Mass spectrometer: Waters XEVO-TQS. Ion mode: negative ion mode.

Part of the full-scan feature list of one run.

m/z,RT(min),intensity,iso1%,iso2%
133.094,7.42,1.3e7,-,-
206.207,7.42,1.2e7,-,-
132.774,7.42,1.1e7,-,-
133.030,7.42,1.1e7,-,-
133.158,7.42,9.2e6,-,-
204.223,7.42,9.1e6,-,-
203.262,7.42,7.3e6,-,-
132.518,7.42,7.1e6,-,-
292.505,7.42,7.0e6,-,-
207.680,7.42,7.0e6,-,-
292.761,7.42,6.9e6,-,-
133.287,7.42,6.9e6,-,-
206.271,7.42,5.6e6,-,-
132.454,7.42,5.5e6,-,-
204.287,7.42,5.0e6,-,-
205.247,7.42,4.8e6,-,-
141.033,7.42,3.5e6,-,-
61.835,7.42,3.5e6,-,-
115.360,7.42,2.8e6,-,-
392.689,7.42,2.5e6,-,-
392.305,7.42,2.1e6,-,-
178.678,7.42,1.9e6,-,-
132.390,7.42,1.9e6,-,-
338.725,7.42,1.3e6,-,-
132.966,7.47,1.3e7,-,-
133.223,7.47,1.1e7,-,-
132.646,7.47,1.0e7,-,-
132.582,7.47,7.2e6,-,-
208.000,7.47,5.4e6,-,-
133.351,7.47,4.4e6,-,-
140.969,7.47,3.9e6,-,-
207.360,7.47,3.3e6,-,-
140.649,7.47,3.3e6,-,-
94.936,7.47,3.0e6,-,-
141.289,7.47,2.9e6,-,-
392.497,7.47,2.9e6,-,-
164.850,7.47,2.8e6,-,-
392.561,7.47,2.5e6,-,-
394.546,7.47,2.2e6,-,-
383.407,7.47,2.0e6,-,-
